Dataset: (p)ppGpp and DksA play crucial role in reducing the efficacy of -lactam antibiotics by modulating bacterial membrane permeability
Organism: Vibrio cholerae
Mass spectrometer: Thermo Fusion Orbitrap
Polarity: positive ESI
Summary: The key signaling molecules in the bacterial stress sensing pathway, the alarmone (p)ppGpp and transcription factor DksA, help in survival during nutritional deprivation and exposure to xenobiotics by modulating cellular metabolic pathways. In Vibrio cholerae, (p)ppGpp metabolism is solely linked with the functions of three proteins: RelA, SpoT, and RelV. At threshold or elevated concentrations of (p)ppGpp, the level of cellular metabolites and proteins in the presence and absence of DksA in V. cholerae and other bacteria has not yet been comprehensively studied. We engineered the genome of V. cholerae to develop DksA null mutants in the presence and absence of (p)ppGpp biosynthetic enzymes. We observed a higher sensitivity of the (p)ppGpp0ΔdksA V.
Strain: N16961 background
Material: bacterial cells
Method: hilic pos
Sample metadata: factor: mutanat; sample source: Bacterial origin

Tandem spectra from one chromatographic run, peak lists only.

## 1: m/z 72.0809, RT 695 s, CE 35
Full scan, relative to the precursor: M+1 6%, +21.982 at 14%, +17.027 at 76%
<pre>
  (72.081,100)
  (61.952,5)
  (60.850,6)
  (60.603,6)
  (55.093,5)
</pre>

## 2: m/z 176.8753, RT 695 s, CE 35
<pre>
  (176.876,100)
  (171.285,17)
  (113.750,17)
  (103.540,16)
  (81.246,17)
  (69.129,17)
  (68.937,16)
  (66.326,16)
  (56.453,19)
  (52.899,19)
</pre>

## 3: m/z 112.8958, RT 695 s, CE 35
<pre>
  (105.580,99)
  (66.848,100)
  (60.096,95)
  (52.743,90)
</pre>

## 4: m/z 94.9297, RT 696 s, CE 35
<pre>
  (84.840,90)
  (67.483,86)
  (50.153,94)
  (50.055,100)
</pre>

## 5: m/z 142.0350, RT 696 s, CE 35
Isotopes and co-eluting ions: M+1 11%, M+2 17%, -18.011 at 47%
<pre>
  (124.499,81)
  (120.787,78)
  (108.512,80)
  (86.172,78)
  (84.405,90)
  (69.397,84)
  (58.658,100)
  (58.000,79)
  (52.624,85)
  (51.132,93)
</pre>

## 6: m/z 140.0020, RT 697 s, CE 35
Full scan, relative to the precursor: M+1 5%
<pre>
  (104.920,36)
  (97.037,42)
  (69.034,100)
  (56.965,37)
</pre>

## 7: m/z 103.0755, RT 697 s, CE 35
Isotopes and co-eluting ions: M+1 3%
<pre>
  (86.097,100)
  (71.892,14)
  (65.048,15)
  (57.972,17)
</pre>

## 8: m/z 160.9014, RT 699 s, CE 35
<pre>
  (160.902,100)
  (143.964,53)
  (138.044,47)
  (101.010,48)
  (59.023,50)
  (54.067,51)
  (51.057,53)
</pre>

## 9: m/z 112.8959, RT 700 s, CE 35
<pre>
  (75.089,84)
  (57.539,88)
  (56.962,96)
  (55.216,82)
  (52.233,100)
</pre>

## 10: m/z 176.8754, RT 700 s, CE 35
<pre>
  (176.876,100)
  (94.084,19)
  (94.081,16)
  (57.058,17)
</pre>

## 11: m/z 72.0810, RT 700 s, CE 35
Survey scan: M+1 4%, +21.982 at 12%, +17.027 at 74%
<pre>
  (72.081,100)
  (68.264,6)
  (67.462,6)
  (57.868,7)
  (54.673,7)
</pre>

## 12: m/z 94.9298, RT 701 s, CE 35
<pre>
  (79.170,97)
  (68.084,100)
  (57.309,100)
</pre>

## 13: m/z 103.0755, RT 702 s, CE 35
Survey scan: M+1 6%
<pre>
  (95.337,23)
  (94.598,21)
  (93.699,21)
  (91.291,20)
  (86.097,100)
  (61.781,28)
  (60.009,23)
  (59.312,20)
  (54.779,20)
  (54.713,24)
</pre>

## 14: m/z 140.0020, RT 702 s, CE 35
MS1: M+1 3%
<pre>
  (70.719,39)
  (70.116,40)
  (69.034,100)
  (59.311,37)
  (52.345,41)
  (51.623,46)
  (51.257,38)
  (51.120,43)
</pre>

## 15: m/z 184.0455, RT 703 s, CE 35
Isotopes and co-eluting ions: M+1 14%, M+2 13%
<pre>
  (163.156,53)
  (155.896,55)
  (137.998,69)
  (119.019,100)
  (118.116,68)
  (115.111,68)
  (84.081,78)
</pre>

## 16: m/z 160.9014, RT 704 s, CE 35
<pre>
  (160.902,100)
  (71.530,40)
  (50.699,40)
  (50.236,30)
</pre>

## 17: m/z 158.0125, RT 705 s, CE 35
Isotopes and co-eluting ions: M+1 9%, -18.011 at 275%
<pre>
  (150.006,31)
  (149.999,44)
  (149.992,44)
  (149.978,34)
  (149.971,32)
  (98.976,40)
  (83.066,25)
  (71.932,32)
  (63.960,29)
  (58.065,100)
</pre>

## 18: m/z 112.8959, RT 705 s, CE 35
<pre>
  (106.391,77)
  (99.904,100)
  (94.261,82)
  (86.956,77)
  (77.330,70)
  (69.279,86)
  (56.567,77)
</pre>

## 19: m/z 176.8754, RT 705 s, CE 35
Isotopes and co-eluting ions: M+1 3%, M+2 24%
<pre>
  (176.876,100)
  (121.041,19)
  (79.054,20)
  (70.915,18)
  (59.936,20)
</pre>

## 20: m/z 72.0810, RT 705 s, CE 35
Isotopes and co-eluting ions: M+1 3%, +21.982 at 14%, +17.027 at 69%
<pre>
  (72.083,15)
  (72.081,100)
  (64.828,9)
  (60.422,8)
</pre>

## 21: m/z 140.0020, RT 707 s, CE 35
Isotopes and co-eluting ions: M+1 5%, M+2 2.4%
<pre>
  (73.060,42)
  (69.034,100)
  (65.042,49)
  (53.084,36)
</pre>

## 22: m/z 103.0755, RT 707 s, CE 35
<pre>
  (86.097,100)
  (75.410,19)
  (59.291,19)
  (50.902,19)
</pre>

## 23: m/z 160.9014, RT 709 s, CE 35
<pre>
  (160.902,100)
  (130.886,81)
  (97.109,78)
  (96.923,78)
</pre>

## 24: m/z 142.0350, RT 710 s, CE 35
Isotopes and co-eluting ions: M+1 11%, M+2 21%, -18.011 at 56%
<pre>
  (99.927,88)
  (92.994,100)
  (84.901,91)
  (79.089,96)
  (74.888,78)
</pre>

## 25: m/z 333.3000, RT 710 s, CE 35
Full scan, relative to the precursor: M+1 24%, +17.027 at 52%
<pre>
  (314.877,84)
  (283.307,68)
  (176.876,83)
  (114.894,74)
  (86.982,71)
  (71.086,73)
  (57.070,100)
</pre>

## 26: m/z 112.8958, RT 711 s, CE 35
<pre>
  (112.896,100)
  (87.290,72)
  (85.726,73)
  (84.235,84)
  (78.361,74)
  (67.671,79)
  (57.434,94)
  (53.171,68)
</pre>

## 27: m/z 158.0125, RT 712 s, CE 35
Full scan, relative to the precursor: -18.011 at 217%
<pre>
  (143.942,41)
  (69.984,30)
  (58.065,100)
  (56.014,31)
</pre>

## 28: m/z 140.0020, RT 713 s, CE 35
<pre>
  (101.570,41)
  (97.543,40)
  (84.570,43)
  (83.189,40)
  (69.034,100)
  (60.185,37)
  (55.361,36)
  (54.953,39)
</pre>

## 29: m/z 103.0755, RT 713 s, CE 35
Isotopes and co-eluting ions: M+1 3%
<pre>
  (86.097,100)
  (53.984,23)
  (51.902,25)
  (50.945,24)
</pre>

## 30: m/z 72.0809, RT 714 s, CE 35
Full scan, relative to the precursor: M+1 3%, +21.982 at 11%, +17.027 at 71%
<pre>
  (72.081,100)
  (65.880,7)
  (55.441,7)
  (54.869,7)
  (53.458,7)
  (52.936,7)
  (50.648,8)
</pre>

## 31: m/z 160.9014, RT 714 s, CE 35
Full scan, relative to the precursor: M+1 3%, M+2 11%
<pre>
  (160.902,100)
  (134.751,84)
  (95.331,75)
  (93.633,72)
  (87.479,73)
  (82.906,79)
  (77.618,72)
  (76.009,74)
  (71.519,88)
  (62.425,76)
</pre>

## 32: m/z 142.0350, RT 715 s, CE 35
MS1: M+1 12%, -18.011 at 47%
<pre>
  (86.589,76)
  (78.792,94)
  (73.470,81)
  (52.559,100)
</pre>

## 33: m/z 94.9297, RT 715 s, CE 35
<pre>
  (81.889,100)
  (68.698,80)
  (67.941,97)
  (51.711,77)
</pre>

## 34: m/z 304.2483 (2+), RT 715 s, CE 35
<pre>
  (418.037,11)
  (348.573,9)
  (199.169,17)
  (155.709,9)
  (122.066,9)
  (117.897,9)
  (112.896,25)
  (111.117,100)
  (85.901,9)
  (69.070,63)
</pre>

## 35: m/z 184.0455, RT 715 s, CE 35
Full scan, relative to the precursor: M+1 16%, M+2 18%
<pre>
  (119.019,100)
  (101.864,27)
  (93.031,27)
  (79.898,26)
</pre>

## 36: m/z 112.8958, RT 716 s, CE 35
<pre>
  (112.896,100)
  (87.904,72)
  (79.083,86)
  (62.036,77)
</pre>

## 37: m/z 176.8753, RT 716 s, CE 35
<pre>
  (176.876,100)
  (172.879,17)
  (79.287,19)
  (60.489,16)
  (55.005,16)
</pre>

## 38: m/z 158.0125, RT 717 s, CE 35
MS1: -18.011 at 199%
<pre>
  (147.893,30)
  (73.092,25)
  (59.983,23)
  (58.065,100)
  (50.924,27)
</pre>

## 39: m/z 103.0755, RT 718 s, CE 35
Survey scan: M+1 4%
<pre>
  (86.097,100)
  (74.985,17)
  (65.638,18)
  (55.733,17)
  (54.447,21)
  (54.067,19)
</pre>

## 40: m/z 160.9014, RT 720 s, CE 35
<pre>
  (160.901,100)
  (141.995,68)
  (132.682,74)
  (119.782,70)
  (101.791,84)
  (89.456,76)
  (81.735,67)
  (66.378,75)
  (65.544,67)
  (60.049,70)
</pre>

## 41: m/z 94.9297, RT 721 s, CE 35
<pre>
  (65.714,84)
  (62.819,99)
  (57.242,100)
  (50.330,94)
</pre>

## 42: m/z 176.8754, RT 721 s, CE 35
<pre>
  (176.876,100)
  (77.895,20)
  (70.065,22)
  (65.041,16)
  (58.979,22)
</pre>

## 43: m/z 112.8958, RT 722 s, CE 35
<pre>
  (112.896,87)
  (88.984,86)
  (58.075,100)
  (53.008,70)
</pre>

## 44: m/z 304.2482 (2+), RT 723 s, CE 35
<pre>
  (312.045,7)
  (199.170,21)
  (173.546,21)
  (143.381,7)
  (123.060,7)
  (114.894,7)
  (112.896,16)
  (111.117,100)
  (69.070,58)
  (62.426,7)
</pre>

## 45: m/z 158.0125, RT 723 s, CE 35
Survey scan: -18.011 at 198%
<pre>
  (150.001,35)
  (149.981,40)
  (149.967,44)
  (58.065,100)
  (52.940,31)
</pre>

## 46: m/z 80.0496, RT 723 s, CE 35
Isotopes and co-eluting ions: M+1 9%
<pre>
  (80.050,100)
  (53.039,7)
</pre>

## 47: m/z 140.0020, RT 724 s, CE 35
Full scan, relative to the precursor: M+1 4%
<pre>
  (87.914,59)
  (82.978,70)
  (69.034,100)
</pre>

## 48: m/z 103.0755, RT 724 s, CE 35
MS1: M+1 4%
<pre>
  (90.811,16)
  (86.097,100)
  (81.143,16)
  (68.401,16)
  (62.953,16)
  (61.996,14)
  (57.673,15)
  (51.616,16)
  (51.315,14)
</pre>

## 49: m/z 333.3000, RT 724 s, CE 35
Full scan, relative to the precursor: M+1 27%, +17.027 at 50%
<pre>
  (117.941,83)
  (104.902,100)
  (61.999,99)
  (59.049,88)
</pre>

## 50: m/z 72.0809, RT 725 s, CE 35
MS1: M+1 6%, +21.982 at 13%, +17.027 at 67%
<pre>
  (72.081,100)
  (55.310,8)
  (52.867,7)
</pre>

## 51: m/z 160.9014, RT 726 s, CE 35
<pre>
  (160.902,100)
  (127.224,57)
  (116.659,57)
  (97.382,58)
  (83.918,61)
  (71.476,69)
  (71.414,58)
  (67.832,61)
  (67.111,61)
</pre>

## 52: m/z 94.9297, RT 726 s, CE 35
<pre>
  (90.212,100)
  (84.564,85)
  (74.149,88)
  (60.914,94)
  (57.525,84)
  (54.871,75)
  (52.805,87)
  (51.246,98)
  (50.198,81)
</pre>

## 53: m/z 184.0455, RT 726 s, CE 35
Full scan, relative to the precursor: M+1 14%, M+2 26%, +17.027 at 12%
<pre>
  (182.086,32)
  (125.108,57)
  (120.020,37)
  (119.019,100)
  (104.014,37)
  (101.008,46)
  (84.081,43)
</pre>

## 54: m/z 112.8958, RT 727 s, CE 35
<pre>
  (106.140,100)
  (91.037,86)
  (71.909,97)
  (71.906,81)
</pre>

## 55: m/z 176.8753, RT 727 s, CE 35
<pre>
  (176.876,100)
  (173.535,67)
  (141.464,18)
  (105.249,20)
  (98.551,18)
  (94.859,19)
  (91.801,18)
  (76.575,18)
  (66.002,17)
  (54.373,17)
</pre>

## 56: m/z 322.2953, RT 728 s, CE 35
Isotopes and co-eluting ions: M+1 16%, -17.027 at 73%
<pre>
  (311.138,21)
  (243.070,26)
  (212.854,19)
  (160.901,36)
  (126.886,24)
  (125.060,23)
  (114.893,35)
  (112.896,87)
  (89.060,100)
  (66.010,23)
</pre>

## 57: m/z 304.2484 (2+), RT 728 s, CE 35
<pre>
  (335.383,8)
  (199.170,17)
  (150.004,8)
  (149.997,9)
  (149.983,10)
  (149.823,8)
  (112.896,13)
  (111.117,100)
  (69.070,67)
  (52.538,9)
</pre>

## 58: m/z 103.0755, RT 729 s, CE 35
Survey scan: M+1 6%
<pre>
  (86.097,100)
  (66.781,25)
  (65.572,23)
  (63.482,22)
  (62.798,26)
  (60.311,22)
  (60.184,20)
  (53.350,24)
</pre>

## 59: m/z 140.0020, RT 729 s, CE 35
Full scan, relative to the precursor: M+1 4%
<pre>
  (136.499,39)
  (128.609,36)
  (110.405,35)
  (83.614,33)
  (83.140,36)
  (69.034,100)
  (62.363,35)
  (56.388,37)
  (54.709,42)
</pre>

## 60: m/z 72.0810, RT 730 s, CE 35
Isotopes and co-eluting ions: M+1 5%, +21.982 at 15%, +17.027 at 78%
<pre>
  (72.081,100)
  (64.681,7)
</pre>
